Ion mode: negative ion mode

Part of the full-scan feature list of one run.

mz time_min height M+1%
293.177 15.02 3.9e1 -
294.182 15.02 1.4e1 -
326.176 15.03 1.6e1 -
272.790 15.03 1.3e1 -
485.272 15.04 3.6e1 -
200.859 15.04 3.5e1 -
169.879 15.04 8.1e0 -
113.926 15.04 2.8e1 -
161.868 15.05 9.1e0 -
136.893 15.06 4.0e1 -
713.183 15.06 1.7e1 -
197.856 15.07 1.5e1 -
144.919 15.08 3.9e1 -
683.462 15.08 3.2e1 -
709.485 15.08 1.8e1 -
421.221 15.08 1.7e1 -
135.897 15.08 1.5e1 -
102.935 15.08 1.5e1 -
433.319 15.08 1.4e1 -
184.858 15.08 1.3e1 -
114.935 15.09 2.3e1 -
486.298 15.09 1.2e1 -
141.926 15.09 9.9e0 -
162.841 15.10 1.5e1 -
283.777 15.11 1.1e1 -
406.274 15.13 2.0e1 -
167.870 15.13 5.6e0 -
208.821 15.14 2.1e1 -
136.890 15.15 4.5e1 -
123.901 15.15 1.2e1 -
120.902 15.15 9.1e0 -
714.518 15.15 8.1e0 -
174.866 15.15 2.7e1 -
118.929 15.15 2.0e1 -
125.928 15.16 4.3e1 -
197.807 15.16 1.6e1 -
767.565 15.16 1.0e1 -
201.854 15.17 3.2e1 -
308.753 15.17 2.7e1 -
925.227 15.17 2.1e1 -
118.902 15.17 1.6e1 -
407.266 15.17 1.2e1 -
278.787 15.17 7.5e0 -
308.747 15.18 2.3e1 -
326.182 15.18 1.7e1 -
492.109 15.18 1.3e1 -
208.827 15.19 2.4e1 -
172.865 15.19 1.9e1 -
169.879 15.19 1.6e1 -
326.188 15.19 1.3e1 -
183.853 15.19 1.1e1 -
197.854 15.20 1.5e1 -
263.155 15.20 1.3e1 -
800.461 15.20 9.1e0 -
685.454 15.20 1.4e1 -
283.783 15.20 1.3e1 -
471.327 15.20 9.1e0 -
297.781 15.20 7.1e0 -
711.486 15.21 1.3e1 -
306.750 15.21 1.3e1 -
102.935 15.22 2.2e1 -
406.258 15.22 1.9e1 -
168.838 15.22 1.4e1 -
208.822 15.23 2.5e1 -
118.929 15.23 2.2e1 -
421.220 15.23 2.0e1 -
170.833 15.23 1.7e1 -
299.769 15.23 1.6e1 -
433.320 15.23 7.1e0 -
683.458 15.24 3.2e1 -
123.903 15.26 1.3e1 -
136.893 15.27 4.1e1 -
713.174 15.27 2.7e1 -
263.163 15.27 1.3e1 -
210.819 15.28 2.4e1 -
263.169 15.28 1.4e1 -
376.711 15.29 1.4e1 -
113.925 15.30 2.7e1 -
655.405 15.30 1.0e1 -
201.850 15.31 2.3e1 -
709.483 15.31 2.3e1 -
925.229 15.31 1.8e1 -
310.744 15.33 2.2e1 -
339.202 15.33 1.8e1 -
195.809 15.33 1.3e1 -
216.849 15.34 4.1e1 -
217.848 15.34 1.8e1 -
685.485 15.34 1.5e1 -
711.475 15.34 1.1e1 -
925.214 15.35 1.9e1 -
135.897 15.35 1.5e1 -
260.790 15.35 8.1e0 -
114.934 15.36 3.9e1 -
218.822 15.37 1.2e1 -
457.308 15.37 3.5e1 -
308.750 15.38 2.3e1 -
661.573 15.38 7.1e0 -
274.787 15.39 2.8e1 -
234.824 15.39 2.0e1 -
407.263 15.39 1.4e1 -
